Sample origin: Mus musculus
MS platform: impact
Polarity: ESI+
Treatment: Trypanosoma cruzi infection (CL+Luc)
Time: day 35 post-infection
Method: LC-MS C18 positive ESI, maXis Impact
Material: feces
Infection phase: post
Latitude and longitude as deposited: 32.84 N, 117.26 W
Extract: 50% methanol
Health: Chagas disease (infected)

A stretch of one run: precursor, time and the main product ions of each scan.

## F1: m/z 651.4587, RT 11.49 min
strong (>30%): 438.2947 447.2903 648.4333 525.3497 533.3476 525.8488 649.4108 393.2105 583.4004 569.3785 133.0924 402.2603 483.3222 460.8021 186.1290 649.4467 567.3352 612.4136

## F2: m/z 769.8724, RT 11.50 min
strong (>30%): 769.8609
weak (<5%): 475.3098 117.0953 504.3281 446.2859 447.2950 467.3120 438.2905 409.2702 417.2671 505.3361 753.4998 533.3474 388.2478 496.3308 737.5021 721.1667 679.4561

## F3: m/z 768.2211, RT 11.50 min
strong (>30%): 117.0956 505.3349 175.1369 438.2884 447.2921 721.1622 446.2878 409.2724 475.3083 720.8259 417.2682 157.1270 563.3768 504.3249 737.5039 467.3122 621.4197 679.4567

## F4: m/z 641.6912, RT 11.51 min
strong (>30%): 569.3810 467.3123 117.0969 402.2616 518.3409 453.2953 460.3036 366.2303 447.2979 395.2513 482.3149 438.2941 497.3224 533.3470 525.3530 563.3703 482.8205 621.4037

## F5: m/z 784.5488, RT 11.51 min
strong (>30%): 467.3081 526.3455 468.3008 555.3644 447.2944 99.0853 505.3352 739.4841 117.0964 438.2892 410.2599 497.3239 496.3313 381.2398 439.2824 157.1245 175.1375 737.4990

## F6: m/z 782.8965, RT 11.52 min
strong (>30%): 117.0955 526.3439 468.2982 175.1373 467.3076 679.4639 621.4222 737.5098 563.3815 497.3266 706.8173 389.2497 706.1537 99.0866 410.2600 706.4877 505.3333 438.2915

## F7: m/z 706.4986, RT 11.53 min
strong (>30%): 706.4883
medium (5-30%): 467.3124 438.2917 679.4625 447.2954 409.2701 496.3328 505.3370 621.4207
weak (<5%): 389.2538 563.3785 525.3542 380.2505 117.0963 496.8346 467.8148 438.7928 554.3752

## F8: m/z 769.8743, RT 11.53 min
strong (>30%): 117.0971 504.3277 475.3116 417.2688 438.2912 446.2865 175.1381 447.2979 505.3373 737.5066 621.4190 533.3502 467.3138 753.5000 389.2536 388.2482 496.3340 679.4581

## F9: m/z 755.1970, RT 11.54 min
strong (>30%): 755.1862
medium (5-30%): 706.4857 706.1552 706.8262 467.3127
weak (<5%): 482.3166 117.0964 447.2964 409.2711 389.2544 453.2960 511.3414 737.5040 496.3346 157.1261 175.1371 380.2501 525.3570

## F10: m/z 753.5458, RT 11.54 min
strong (>30%): 706.4878 706.1541 706.8251 117.0963 511.3413 679.4604 175.1378 737.5038 438.2910 467.3124 453.3002 621.4201 482.3171 750.5178 525.3558 389.2535 563.3742 593.3880

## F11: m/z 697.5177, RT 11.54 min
strong (>30%): 117.0968 438.2921 505.3365 447.2961 467.3116 389.2542 496.3336 409.2675 175.1383 380.2495 563.3799 621.4184 525.3562 679.4649 438.7905 233.1790 467.8155 409.7743

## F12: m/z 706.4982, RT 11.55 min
strong (>30%): 438.2907 679.4628 447.2953 409.2694 467.3123 496.3334 505.3367 621.4208 563.3786 389.2534 525.3540 380.2496 467.8135 117.0960 554.3745 496.8353 438.7931 409.7729

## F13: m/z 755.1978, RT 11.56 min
strong (>30%): 706.4893 453.2966 706.1516 117.0960 737.5044 496.3346 447.2958 706.8192 511.3356 482.3170 467.3156 395.2565 709.4740 424.2736 679.4611 438.2906 409.2698 419.2641

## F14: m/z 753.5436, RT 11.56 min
strong (>30%): 706.4904 706.1516 706.8214 117.0959 453.2967 467.3145 482.3169 438.2885 424.2751 737.5054 621.4167 175.1372 511.3373 409.2731 679.4626 419.2638 505.3391 447.2962

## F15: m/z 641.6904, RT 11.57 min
strong (>30%): 409.2696 525.3558 554.3713 438.2873 467.3080 496.8358 612.4185 518.3430 581.3516 639.3912 534.3353 467.8132 489.3248 525.8584 621.4144 447.2967 511.3358 554.8870

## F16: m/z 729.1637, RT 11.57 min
strong (>30%): 706.4875 706.1533 706.8220 707.1567
medium (5-30%): 725.8342 725.4962 707.4910 726.1682 726.5031 707.8256
weak (<5%): 711.4791 726.8298 727.4750 711.2256 706.3194 725.1556 689.4629

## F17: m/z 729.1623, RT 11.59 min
strong (>30%): 706.4874 706.1534 706.8222 707.1565 725.8364
medium (5-30%): 725.4964 726.1686 707.4898 726.5014
weak (<5%): 707.8253 727.4755 711.2198 726.8226 725.1650 711.4789

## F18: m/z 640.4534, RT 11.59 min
strong (>30%): 438.2894 380.2486 447.2928 496.3353 467.3102 554.8723 547.3711 511.3413 349.1814 409.2688 467.8112 496.8312 518.3475 505.3190 563.3699 525.3580 489.3289 460.3074

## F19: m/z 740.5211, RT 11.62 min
strong (>30%): 740.5101
medium (5-30%): 431.2814 489.3231 438.2910
weak (<5%): 737.5017 175.1373 467.3133 402.2626 380.2491 505.3323 117.0963 460.3035 563.3768 720.8282 447.2950 723.4838 721.1595 496.3326

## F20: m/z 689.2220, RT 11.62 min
strong (>30%): 689.2125
medium (5-30%): 687.1414 686.8026 687.4736 117.0984 548.3588 175.1374 133.0905 577.3792 461.2986 686.1254
weak (<5%): 447.2883 635.4144 679.4521 157.1254 349.1870 548.8558 505.3319

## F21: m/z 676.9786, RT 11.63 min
strong (>30%): 674.4492 674.7016 674.9448 468.3037 117.0970 511.3381 438.2828 475.3053 389.2468 439.2805 526.3437 533.3499 446.2924 489.3293 534.3500 591.3876 584.3802 417.2643

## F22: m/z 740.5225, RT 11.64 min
strong (>30%): 438.2895 489.3224 431.2823 737.5003 496.3323 467.3095 117.0948 460.3044 505.3342 402.2617 447.2927 679.4605 175.1371 621.4185 373.2413 409.2683 723.4835 518.3461

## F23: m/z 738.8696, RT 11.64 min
strong (>30%): 460.3040 117.0957 447.2931 505.3347 489.3237 736.4917 736.9940 438.2907 679.4611 175.1380 496.3333 736.7430 409.2723 380.2486 402.2628 433.2798 233.1777 431.2818

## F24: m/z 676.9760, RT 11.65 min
strong (>30%): 117.0970 555.3605 175.1362 674.6987 467.3081 525.3509 621.4176 447.2841 504.3265 439.2814 526.3481 402.2609 446.2954 410.2607 475.3100 591.3948 505.3307 460.3018

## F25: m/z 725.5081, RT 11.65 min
strong (>30%): 725.4977 706.4869 706.1514
medium (5-30%): 706.8197 707.1549 467.3093 447.2951 438.2910 496.3324 525.3527 679.4613 563.3761 721.8291 409.2704 389.2550 505.3354 380.2491 722.1627

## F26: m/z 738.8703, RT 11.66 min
strong (>30%): 431.2841 409.2690 117.0960 447.2955 489.3248 460.3036 438.2920 679.4598 547.3681 175.1384 518.3448 467.3152 723.4883 621.4179 402.2613 433.2794 736.9940 563.3773

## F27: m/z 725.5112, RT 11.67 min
strong (>30%): 706.4867 706.1525 706.8199 438.2894 496.3341 467.3090 525.3562 447.2967 679.4600 117.0964 621.4214
medium (5-30%): 380.2492 409.2686 707.1534 505.3347 389.2540 563.3760 496.8331

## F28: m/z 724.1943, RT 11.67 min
strong (>30%): 721.1611 720.8289 706.1533 706.4851 721.4957 447.2958 721.8325 679.4601 467.3135 438.2917 496.3346 389.2532
medium (5-30%): 505.3349 621.4176 706.8202 117.0971 409.2697 525.3534

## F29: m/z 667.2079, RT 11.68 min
strong (>30%): 667.1980
medium (5-30%): 226.9549 117.0953 497.3253 475.3104 453.2947 591.3907 533.3484 664.4419 663.6969 417.2633 562.3706
weak (<5%): 555.3613 446.2886 388.2479 425.2675 175.1360 511.3386

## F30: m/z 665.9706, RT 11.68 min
strong (>30%): 226.9558 117.0957 663.4454 663.6907 663.9464 157.1277 403.2526 526.3502 620.4132 158.9667 591.3876 663.1887 504.3320 475.3098 548.3623 468.3044 175.1374 461.3003

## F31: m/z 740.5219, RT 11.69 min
strong (>30%): 431.2817 438.2885 460.3046 467.3123 489.3224 679.4586 496.3321 737.5046 117.0961 402.2634 723.4877 518.3448 409.2687 447.2938 547.3649 665.4436 525.3549 373.2426

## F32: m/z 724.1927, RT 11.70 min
strong (>30%): 721.1628 409.2700 496.3326 438.2904 467.3105 447.2926 706.1514 679.4608 720.8278 505.3340 621.4196 721.4963 706.4880 389.2534 563.3781 117.0958 525.3556 186.1284

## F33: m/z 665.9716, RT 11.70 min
strong (>30%): 562.3741 475.3094 446.2866 117.0965 663.4406 663.6915 226.9561 526.3473 417.2618 133.0916 99.0849 663.9531 467.3089 410.2609 482.3131 620.4131 419.2646 151.0909

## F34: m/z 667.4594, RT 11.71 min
strong (>30%): 446.2884 533.3514 424.2702 226.9550 548.3585 526.3411 540.3588 117.0958 504.3330 417.2678 562.8738 591.3938 389.2500 475.3066 460.3017 562.3666 577.3775 381.2381

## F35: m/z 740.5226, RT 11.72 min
strong (>30%): 460.3024 489.3245 438.2905 431.2827 467.3101 117.0960 737.5008 518.3439 402.2616 496.3330 505.3349 409.2701 447.2953 433.2786 679.4592 665.4440 525.3523 723.4872

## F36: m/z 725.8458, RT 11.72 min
strong (>30%): 438.2898 467.3110 409.2702 447.2938 496.3324 679.4579 389.2527 525.3521 505.3344 380.2493 621.4185 563.3768 467.8119 117.0959 554.3741 438.7925 583.3938 496.8337

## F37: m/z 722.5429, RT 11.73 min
strong (>30%): 438.2905 467.3111 409.2686 496.3314 447.2930 505.3340 679.4598 380.2483 621.4180 525.3503 389.2531 467.8131 117.0963 563.3782 554.3749 175.1379 496.8321 438.7930

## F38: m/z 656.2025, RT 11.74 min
strong (>30%): 504.3302 475.3141 439.2812 453.2940 540.3584 562.3745 555.8681 497.3197 424.2733 519.3344 533.3516 117.0965 468.3055 652.6869 417.2672 555.3604 637.4131 359.2220

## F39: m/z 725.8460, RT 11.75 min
strong (>30%): 467.3108 496.3322 438.2901 409.2697 679.4584 447.2942 525.3525 621.4186 389.2531 505.3357 380.2493 563.3778 117.0958 438.7917 467.8134 554.3739 496.8348 525.8548

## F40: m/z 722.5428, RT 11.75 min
strong (>30%): 438.2911 467.3117 409.2700 496.3322 447.2946 679.4617 389.2537 621.4191 505.3366 525.3523 380.2490 554.3747 563.3766 467.8117 117.0962 175.1373 496.8322 409.7708

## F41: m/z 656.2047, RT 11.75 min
strong (>30%): 410.2592 540.3564 424.2751 562.3737 569.3755 395.2569 475.3096 490.3177 565.3576 511.3373 446.2883 652.4386 482.3143 533.3526 417.2730 467.3088 439.2809 117.0988

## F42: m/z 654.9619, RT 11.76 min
strong (>30%): 652.4310 424.2735 395.2509 482.3138 410.2656 533.3533 504.3287 505.3385 461.2995 497.3216 511.3396 453.2924 555.3616 432.2701 99.0852 158.9705 652.9376 468.3021

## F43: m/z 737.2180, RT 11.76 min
strong (>30%): 460.3055 431.2817 447.2943 489.3231 117.0965 438.2899 409.2696 467.3104 496.3322 402.2609 518.3450 433.2788 679.4606 723.4897 525.3517 665.4439 547.3652 489.8289

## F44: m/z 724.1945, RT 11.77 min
strong (>30%): 467.3115 447.2952 409.2697 438.2910 679.4621 496.3334 621.4211 505.3367 563.3774 389.2530 525.3531 380.2486 117.0957 554.3755 175.1376 467.8134 496.8351 438.7920

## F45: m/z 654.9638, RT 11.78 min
strong (>30%): 511.3401 446.2859 511.8422 482.8208 652.4383 490.3139 175.1354 402.2632 461.3004 569.3730 424.7832 598.3953 497.3261 388.2457 431.2823 226.9557 563.3665 598.9027

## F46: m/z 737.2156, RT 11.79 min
strong (>30%): 438.2903 431.2835 447.2954 117.0964 467.3110 496.3334 679.4633 489.3235 460.3028 402.2631 409.2695 389.2528 525.3532 518.3444 380.2496 433.2817 547.3678 665.4471

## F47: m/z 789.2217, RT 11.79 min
strong (>30%): 740.5129 740.1747 117.0953 740.8459 157.1267 417.2695 99.0863 504.3336 380.2536 475.3134 737.5008 438.2904 409.2747 725.8385 186.1287 533.3518 562.3764 621.4199

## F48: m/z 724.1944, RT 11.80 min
strong (>30%): 467.3137 447.2960 679.4627 438.2924 496.3339 409.2712 505.3371 563.3790 621.4197 389.2536 525.3549 380.2500 117.0966 554.3747 467.8141 438.7938 496.8356 175.1380

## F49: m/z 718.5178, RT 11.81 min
strong (>30%): 447.2954 467.3143 438.2918 563.3802 505.3393 679.4648 409.2713 621.4222 496.3350 714.9857 117.0964 389.2549 175.1385 380.2508 525.3541 715.2327 157.1271 233.1808

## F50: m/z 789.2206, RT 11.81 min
strong (>30%): 789.2103
medium (5-30%): 475.3099
weak (<5%): 446.2927 438.2932 740.5155 467.3114 725.8386 504.3268 740.1785 380.2521 417.2696 447.2963 562.3680 99.0869 740.8475 753.5011 505.3359 389.2566

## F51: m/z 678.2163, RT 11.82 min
strong (>30%): 678.2074
medium (5-30%): 496.3344 409.2718 525.3502 438.2944 117.0962 380.2480 554.8817 607.3839 669.4117 467.3132 525.8506 460.3130 583.3981 157.1265 437.2410 675.4618 584.3940

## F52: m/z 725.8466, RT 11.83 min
strong (>30%): 467.3127 438.2920 409.2710 496.3322 447.2953 679.4637 525.3545 389.2541 505.3380 621.4187 563.3792 380.2497 117.0965 554.3765 467.8137 496.8357 438.7924 351.2293

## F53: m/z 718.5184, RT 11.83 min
strong (>30%): 447.2958 496.3333 409.2701 117.0960 679.4617 438.2923 389.2549 467.3138 505.3358 621.4220 563.3782 175.1376 380.2484 525.3536 714.9804 554.3757 715.2348 186.1295

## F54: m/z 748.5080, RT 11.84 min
strong (>30%): 725.8358 725.5013 726.1708 726.5040
medium (5-30%): 726.8394 744.8365 745.1762 745.5129
weak (<5%): 745.8489 727.1746 746.1762 746.5115

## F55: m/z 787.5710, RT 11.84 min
strong (>30%): 447.2937 446.2876 737.5059 695.4565 175.1384 563.3788 740.5117 475.3073 505.3331 591.3912 533.3457 753.5010 467.3148 409.2709 438.2912 740.1801 620.4119 453.2990

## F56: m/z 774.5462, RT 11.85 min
strong (>30%): 725.8348 725.5013 726.1682
medium (5-30%): 726.5049 438.2881 482.3187 467.3109 737.5052 496.3353 424.2770 117.0963 477.3064 453.2943 467.8111 679.4609 569.3803 505.3403 511.3357

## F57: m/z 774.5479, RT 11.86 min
strong (>30%): 725.5023 725.8354 726.1700 511.3399 453.2983 726.4987 482.3177 438.2932
medium (5-30%): 737.5025 496.3338 409.2716 467.3132 99.0857 117.0962 767.5161 424.2750 525.3539 505.3348

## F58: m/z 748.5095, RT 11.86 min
strong (>30%): 725.8350 725.4998 726.1683 726.5043
medium (5-30%): 726.8377 745.1804 744.8399 745.5171
weak (<5%): 745.8450 727.1726 746.1776 746.4981 727.5068

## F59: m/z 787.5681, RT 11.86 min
strong (>30%): 117.0962 740.5114 475.3066 679.4645 725.8331 446.2895 562.3724 505.3376 496.3323 533.3459 389.2530 621.4163 525.3572 417.2668 737.5055 99.0857 725.4983 740.1732

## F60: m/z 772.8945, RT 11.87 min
strong (>30%): 725.8335 725.5031 726.1710 117.0953 453.2950 409.2715 726.5001 467.3119 563.3782 157.1255 389.2538 438.2897
medium (5-30%): 395.2568 447.2918 424.2762 569.3817 737.5018 767.5184

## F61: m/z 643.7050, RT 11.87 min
strong (>30%): 640.4155 640.9172 641.4246 496.3332 117.0969 468.3041 554.3788 89.0653 641.9282 570.3776 547.3751 453.2857
medium (5-30%): 447.2892 438.2951 525.3550 460.3101 554.8812 373.2407

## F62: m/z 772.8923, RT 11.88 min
strong (>30%): 725.8386 725.5002 117.0963 726.1741 453.2975 175.1375 726.5049 447.2964 511.3380 540.3623 496.3316 621.4255 438.2890 482.3183 424.2739 467.3104 737.5028 389.2551

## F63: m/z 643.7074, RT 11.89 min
strong (>30%): 640.9123 640.4134 117.0979 402.2646 438.2889 641.4291 518.3323 525.8600 547.3722 380.2484 431.2829 641.9200 519.3450 468.3104 491.3202 570.3720 526.3430 475.3041

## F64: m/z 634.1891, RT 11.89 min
strong (>30%): 634.1797
medium (5-30%): 226.9561 631.4108 158.9687 467.3147 453.3017
weak (<5%): 90.9815 496.3379 482.3169 424.2807 117.0967 630.9327 489.3207 475.3109 504.3332 395.2557 632.4089 584.3960

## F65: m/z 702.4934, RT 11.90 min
strong (>30%): 699.9631 226.9572 698.9605 700.2151 562.3742 681.9606 563.3698 700.4650 117.0970 505.3289 233.1799 606.4002 389.2554 468.3116 548.3576 87.0503 417.2699 425.2746

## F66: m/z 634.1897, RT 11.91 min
strong (>30%): 634.1803
medium (5-30%): 226.9545 158.9688 631.4076
weak (<5%): 409.2717 432.2714 460.3025 461.2949 380.2494 540.3667 504.3327 548.3563 490.3124 632.3991 90.9813 525.3589 505.3388 347.2025

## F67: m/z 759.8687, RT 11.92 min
strong (>30%): 759.8591
medium (5-30%): 740.5121 438.2917 740.1804 117.0971 740.8412 186.1297
weak (<5%): 460.3069 467.3109 175.1391 409.2709 496.3353 489.3206 389.2552 373.2380 447.3004 380.2499 402.2619

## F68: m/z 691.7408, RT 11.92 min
strong (>30%): 688.9514 689.4556 689.2120 117.0964 409.2725 461.2915 678.4506 468.3059 656.1883 656.4470 540.3589 512.3313 555.3724 157.1272 467.3128 497.3275
medium (5-30%): 519.3364 226.9534

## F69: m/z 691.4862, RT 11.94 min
strong (>30%): 689.4600 688.9576 679.4494 689.2129 157.1273 505.3272 446.2939 177.1162 642.4332 99.0856 606.3953 497.3292 555.3581 475.3024 534.3439 89.0669 439.2831 117.0953

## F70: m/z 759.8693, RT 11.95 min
strong (>30%): 438.2890 547.3659 518.3443 489.3255 431.2833 447.2952 740.1797 380.2503 467.3122 117.0958 460.3029 740.5098 737.5093 402.2632 679.4596 607.4065 175.1371 723.4856

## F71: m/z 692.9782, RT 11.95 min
strong (>30%): 388.2464 117.0954 555.3587 689.4622 475.3027 417.2634 569.3806 511.3332 691.4633 504.3235 446.2889 563.3716 226.9536 679.4576 681.4432 89.0636 584.3895 678.4523

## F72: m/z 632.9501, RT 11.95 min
strong (>30%): 226.9550 631.4036 158.9678
medium (5-30%): 496.3273 548.3636 417.2656 554.3764 175.1346 504.3296 548.8521 489.3216 409.7699 90.9817 409.2752 438.7902 381.2455 609.3843 468.2977

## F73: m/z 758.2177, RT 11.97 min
strong (>30%): 467.3124 117.0955 489.3236 460.3014 438.2885 402.2632 737.5018 431.2832 525.3538 438.7930 431.7844 496.3304 679.4611 433.2837 665.4461 175.1368 491.3195 723.4885

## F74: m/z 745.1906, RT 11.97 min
strong (>30%): 745.1810 725.8330 725.4977 726.1683
medium (5-30%): 726.5026 438.2896 496.3310 467.3097 447.2952 409.2693 679.4601 737.4991 505.3367 389.2556 525.3547 726.8362 380.2542 741.5102
